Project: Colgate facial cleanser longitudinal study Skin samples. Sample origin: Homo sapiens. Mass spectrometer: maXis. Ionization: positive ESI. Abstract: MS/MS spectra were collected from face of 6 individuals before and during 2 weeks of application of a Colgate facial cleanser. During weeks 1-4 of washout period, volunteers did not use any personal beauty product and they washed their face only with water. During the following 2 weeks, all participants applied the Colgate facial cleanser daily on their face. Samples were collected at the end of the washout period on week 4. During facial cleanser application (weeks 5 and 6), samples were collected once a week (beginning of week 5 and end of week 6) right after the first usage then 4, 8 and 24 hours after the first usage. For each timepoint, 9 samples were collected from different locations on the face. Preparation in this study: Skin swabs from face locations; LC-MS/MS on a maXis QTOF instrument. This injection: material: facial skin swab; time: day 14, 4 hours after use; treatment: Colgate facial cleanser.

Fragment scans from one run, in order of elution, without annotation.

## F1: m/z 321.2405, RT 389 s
strong (>30%): 321.238
medium (5-30%): 319.224
weak (<5%): 108.075 114.078 151.091 177.139 247.121 277.210 287.183 291.186 297.127 299.127 303.255 304.231 318.679 319.116 319.291

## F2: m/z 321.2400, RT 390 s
strong (>30%): 321.238
medium (5-30%): 319.222
weak (<5%): 194.124 211.208 213.154 263.261 265.113 281.217 285.210 285.242 287.240 297.115 297.134 303.224 304.266 305.248 317.928

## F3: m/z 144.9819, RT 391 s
strong (>30%): 121.966 144.983
medium (5-30%): 131.962
weak (<5%): 126.053

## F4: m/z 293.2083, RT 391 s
strong (>30%): 293.206
medium (5-30%): 91.049 99.080 123.120 136.117 145.095 165.131 188.111 189.105 193.163 205.165 229.048 291.231
weak (<5%): 153.836 242.305 276.234 277.213 291.267

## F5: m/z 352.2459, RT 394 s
strong (>30%): 194.115
medium (5-30%): 81.013 93.065 94.023 124.035 150.089 165.111 172.118 180.094 183.142 193.148 195.119 208.128 210.102 221.149 238.106 283.167 284.159 305.212 306.235 307.244 310.278 315.299 322.219 333.275 334.269 350.313 352.243

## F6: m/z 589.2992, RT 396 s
strong (>30%): 589.300
medium (5-30%): 321.241 469.343 509.400
weak (<5%): 127.048 153.128 161.097 177.116 189.088 235.126 237.069 241.146 243.128 261.147 274.177 279.176 293.204 305.131 307.137 307.219 316.207 319.231 350.153 369.230 379.216 470.351 510.413 587.399

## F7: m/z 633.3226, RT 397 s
strong (>30%): 633.326
medium (5-30%): 513.377
weak (<5%): 177.116 189.046 221.076 239.094 241.141 258.232 281.143 281.264 283.110 295.151 311.263 334.265 336.270 361.126 363.245 411.320 469.356 514.376 515.381 553.374 553.435 554.372 554.435 630.390 631.365 631.432

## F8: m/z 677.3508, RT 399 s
strong (>30%): 677.353
medium (5-30%): 200.109 325.264 345.233 405.230 597.448 674.339
weak (<5%): 97.064 133.081 188.153 195.099 239.079 243.218 303.085 308.177 309.083 349.270 355.189 365.230 391.242 393.223 393.269 406.226 491.328 557.427 557.482 558.415 590.315

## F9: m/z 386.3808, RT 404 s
strong (>30%): 324.325
medium (5-30%): 325.328 386.381

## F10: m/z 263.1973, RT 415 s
strong (>30%): 263.198
medium (5-30%): 93.072 95.085 163.110 163.146 167.108 205.178 244.132 245.225

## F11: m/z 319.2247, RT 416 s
strong (>30%): 319.222
weak (<5%): 95.089 134.107 205.198 276.205 297.183 299.140 299.264 303.230 316.940

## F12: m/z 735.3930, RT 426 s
strong (>30%): 735.391
medium (5-30%): 377.267 378.271 615.443
weak (<5%): 121.042 161.095 193.099 237.077 269.176 281.240 327.154 328.144 329.323 339.289 366.267 367.229 379.272 391.277 571.441 616.447 617.429 633.466 634.450 635.455 655.499 656.489 733.456 733.489

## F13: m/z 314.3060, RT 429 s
strong (>30%): 314.301
medium (5-30%): 97.064 119.084 135.116 136.123 161.132 163.148 167.143 178.128 180.187 183.099 183.176 199.177 219.211 220.209 237.225 240.243 245.220 250.224 253.223 255.229 259.134 263.231 265.201 276.289 281.242 298.283 312.368

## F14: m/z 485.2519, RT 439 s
strong (>30%): 485.252
medium (5-30%): 225.220 243.232 405.359
weak (<5%): 95.087 97.104 125.128 133.084 135.085 137.136 142.938 195.124 198.130 207.210 226.226 261.240 361.270 397.207 405.295 406.359 407.368 482.375 483.340 483.374

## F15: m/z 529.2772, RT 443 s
strong (>30%): 449.382 529.276
medium (5-30%): 83.084 89.061 133.080 151.093 239.149 241.175 300.225 313.217 357.288 450.389 451.388 501.342
weak (<5%): 110.101 176.155 195.127 198.109 248.174 264.124 283.265 289.182 317.248 383.329 437.239 452.389 491.395 527.428

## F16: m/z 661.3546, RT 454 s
strong (>30%): 661.357
medium (5-30%): 89.060 177.111 335.255 377.220 419.218 541.403 581.464 582.459 659.428
weak (<5%): 85.098 133.091 161.130 167.111 196.132 221.137 225.253 269.285 299.298 314.320 347.255 349.278 350.276 362.162 366.770 395.243 454.341 659.312

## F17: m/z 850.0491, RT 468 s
strong (>30%): 807.999 850.049
medium (5-30%): 227.926 499.267 675.986 809.008 810.005
weak (<5%): 299.935 543.961 563.969 655.971 847.588

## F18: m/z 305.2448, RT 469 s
strong (>30%): 305.243
medium (5-30%): 111.117 121.101 167.107 225.112 241.067 258.192 269.250 303.234
weak (<5%): 168.121

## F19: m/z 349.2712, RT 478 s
strong (>30%): 349.269
medium (5-30%): 105.068 111.119 123.118 125.101 151.147 165.085 189.116 197.155 249.179 255.232 276.114 291.157 305.250
weak (<5%): 165.128 169.119 207.171 240.125 251.111 254.202 283.129 301.871 347.138

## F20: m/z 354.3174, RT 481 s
strong (>30%): 95.049 99.061 307.264 314.297 331.305 354.318
medium (5-30%): 101.040 127.117 131.089 133.020 162.138 167.105 169.163 193.161 202.165 219.010 223.097 279.191 279.333 293.144 296.301 308.266 332.357 352.255

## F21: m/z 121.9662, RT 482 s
strong (>30%): 121.966
medium (5-30%): 103.954

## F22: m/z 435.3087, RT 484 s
strong (>30%): 435.306
medium (5-30%): 151.099 313.309 418.372 419.375
weak (<5%): 177.161 195.120 377.228 412.238 416.095 417.387 428.069 430.523 433.336 433.365

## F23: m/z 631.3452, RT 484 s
strong (>30%): 629.419 631.344
medium (5-30%): 101.096 125.097 137.018 189.159 233.078 251.236 269.281 277.143 280.262 281.255 296.262 297.269 313.299 336.296 369.213 374.236 374.290 511.401 551.436 552.444 571.402 571.433 572.414 575.321 612.523 629.485

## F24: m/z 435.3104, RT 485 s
strong (>30%): 435.310
medium (5-30%): 135.119 169.116 203.148 249.188 415.306 433.251 433.300 433.337
weak (<5%): 378.120

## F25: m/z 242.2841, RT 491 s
strong (>30%): 242.285
medium (5-30%): 196.140

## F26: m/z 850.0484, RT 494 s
strong (>30%): 808.001
medium (5-30%): 411.939 675.985 809.002 850.046
weak (<5%): 563.962

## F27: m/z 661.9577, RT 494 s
strong (>30%): 101.061 133.084 177.110 221.137 286.170 377.212 437.222 441.323 505.792 631.935 641.548 659.466 661.950
medium (5-30%): 113.111 163.111 218.025 233.162 263.129 264.126 265.155 341.339 375.200 406.252 460.346 487.359 503.321 632.932 644.484

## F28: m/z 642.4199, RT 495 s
strong (>30%): 642.427
medium (5-30%): 89.059 133.086 177.113 314.268 341.348 609.415 626.549 639.947 640.450
weak (<5%): 97.103 161.121 199.129 221.135 231.097 253.292 254.143 309.190 315.179 359.209 419.229 421.236 508.263 553.430 613.340 631.424 633.387 640.559

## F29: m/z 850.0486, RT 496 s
strong (>30%): 807.997
medium (5-30%): 431.954 543.961 563.959 675.991 809.011 850.054
weak (<5%): 189.114 411.933 451.957

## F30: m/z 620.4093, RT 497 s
strong (>30%): 125.132 151.103 167.108 175.129 177.110 183.207 185.127 189.946 203.127 207.108 222.979 228.911 239.149 254.921 274.086 277.252 288.926 313.955 323.218 341.235 351.283 354.949 359.294 373.958 385.364 540.015 617.937 620.410

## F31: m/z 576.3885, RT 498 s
strong (>30%): 89.060 133.088 177.111 576.382
medium (5-30%): 90.063 97.104 123.080 132.106 143.106 157.100 199.157 221.143 253.301 261.132 273.184 281.201 309.190 329.202 342.346 369.364 378.233 385.367 405.379 499.367 525.298 562.388 565.889 573.349

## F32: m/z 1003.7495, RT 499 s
strong (>30%): 115.111 173.154 231.195
medium (5-30%): 117.091 174.157 175.133 191.162 232.198 233.173 249.208 289.237 307.247 347.280 365.291 423.324 999.711 1000.712 1003.749
weak (<5%): 290.240 291.216 308.256 405.324

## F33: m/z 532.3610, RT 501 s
strong (>30%): 532.358
medium (5-30%): 91.078 111.077 133.083 173.149 177.119 215.160 221.144 232.203 233.172 243.094 249.149 262.139 265.169 283.180 289.169 295.148 295.227 341.145 341.356 342.338 358.252 375.248 379.293 427.300 469.409 493.381 530.383

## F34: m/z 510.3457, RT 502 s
strong (>30%): 85.105 87.043 99.079 115.109 133.086 168.103 173.112 173.149 174.156 175.131 176.134 177.116 197.226 221.130 231.116 246.175 248.243 272.260 289.232 291.204 368.265 369.255 427.311 429.292 487.318 505.327 507.327 508.461

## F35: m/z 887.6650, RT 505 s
strong (>30%): 843.991 887.670
medium (5-30%): 89.061 131.076 133.087 135.119 157.131 176.100 225.190 265.164 283.178 283.215 284.235 299.932 327.206 341.335 346.140 351.199 385.362 386.381 485.282 519.267 550.372 563.965 800.631 844.991 884.609 886.028

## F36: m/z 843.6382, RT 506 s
strong (>30%): 133.087 843.633
medium (5-30%): 99.077 113.062 117.092 135.098 177.109 298.318 371.222 385.364 486.310
weak (<5%): 107.072 113.137 131.066 307.183 311.189 327.206 335.191 351.176 353.199 386.381 441.281 506.501 507.481 529.307 592.366 799.608 799.661

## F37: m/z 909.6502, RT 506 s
strong (>30%): 909.652
medium (5-30%): 99.079 156.110 175.112 178.116 185.133 233.157 303.174 343.249 377.236 384.204 524.325 603.402 888.638 905.622 906.705
weak (<5%): 157.128 183.103 361.213 413.258 467.244 533.354 656.409 679.454 765.523 857.575 905.695 907.660

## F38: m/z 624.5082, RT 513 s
strong (>30%): 622.027 624.510
medium (5-30%): 89.060 117.094 133.087 134.090 177.114 178.117 206.137 221.139 239.143 253.285 265.163 283.176 327.204 331.242 341.341 353.213 371.228 385.366 579.493
weak (<5%): 298.322 349.194 351.959 386.371

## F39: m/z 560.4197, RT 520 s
strong (>30%): 115.112 117.091 173.154 175.133 233.174
medium (5-30%): 101.096 115.076 116.115 118.094 174.158 176.136 231.196 234.181 291.217 349.255
weak (<5%): 407.302

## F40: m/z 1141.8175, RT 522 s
strong (>30%): 1141.815
weak (<5%): 175.132 176.085 250.151 389.240 435.135 443.279 450.199 560.386 565.079 601.389 659.455 774.140 774.573 778.526 833.582 909.653 911.618 970.695 1038.613 1129.967 1136.827 1137.860 1137.932 1138.866 1138.939 1139.261 1139.808

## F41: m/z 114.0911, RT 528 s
strong (>30%): 114.093
medium (5-30%): 113.094 114.049

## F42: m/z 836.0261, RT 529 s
strong (>30%): 808.004 836.036
medium (5-30%): 88.051 165.096 182.126 209.110 240.008 243.942 244.154 251.165 273.161 291.208 299.932 320.184 324.934 359.940 419.392 429.952 470.929 472.948 473.278 579.280 658.961 662.417 675.970 806.018 808.100 809.008

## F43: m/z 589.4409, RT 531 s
strong (>30%): 115.110 117.090 173.152 175.131 233.172
medium (5-30%): 101.095 115.075 118.095 174.155 176.136 231.194 291.215 349.254 407.297
weak (<5%): 116.114 234.177

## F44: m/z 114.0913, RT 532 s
strong (>30%): 114.093
medium (5-30%): 86.057

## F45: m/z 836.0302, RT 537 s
strong (>30%): 543.961 807.991 836.022
medium (5-30%): 115.073 213.163 217.181 265.259 277.220 283.268 291.222 319.940 337.935 347.240 359.937 368.261 378.274 407.295 442.004 451.214 451.958 471.951 563.963 564.963 675.986 676.961 796.550 808.882 808.991

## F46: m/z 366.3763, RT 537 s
strong (>30%): 187.148 205.131 261.258 366.372
medium (5-30%): 101.057 124.083 159.112 173.115 215.178 235.169 280.056 285.260 326.012 327.322 331.336 349.332 350.340

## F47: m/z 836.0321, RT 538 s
strong (>30%): 807.998 836.032
medium (5-30%): 163.078 175.136 189.155 203.129 211.124 233.174 251.087 253.975 262.187 291.211 300.932 319.938 320.188 344.940 354.302 357.953 359.947 397.282 427.332 431.951 462.974 500.999 543.389 543.991 675.976 809.002

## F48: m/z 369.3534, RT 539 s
strong (>30%): 369.356
medium (5-30%): 81.075 95.086 121.095 124.087 148.119 149.136 169.087 193.228 205.193 231.134 257.235 287.278 367.077 367.303 367.335 367.379
weak (<5%): 99.080 199.981

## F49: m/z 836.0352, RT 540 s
strong (>30%): 807.998 836.036
medium (5-30%): 115.079 117.089 122.059 167.064 173.153 213.162 234.969 238.200 245.187 277.181 283.266 286.016 291.215 297.933 299.935 304.985 317.948 325.274 431.948 499.350 542.414 563.972 695.994 808.973 809.011 817.878

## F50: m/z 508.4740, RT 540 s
strong (>30%): 236.233 264.270 490.455 491.459
medium (5-30%): 107.087 142.944 145.081 191.139 237.240 248.232 250.265 252.261 253.112 254.711 262.265 265.262 267.232 277.130 338.250 361.203 371.235 421.353 431.147 472.451 478.474 506.456 508.481

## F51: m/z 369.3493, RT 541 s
strong (>30%): 177.163 285.001 369.354
medium (5-30%): 91.057 97.105 113.099 179.179 219.207 243.214 257.229 273.252 283.965 286.039 367.238 367.275 367.341
weak (<5%): 215.132
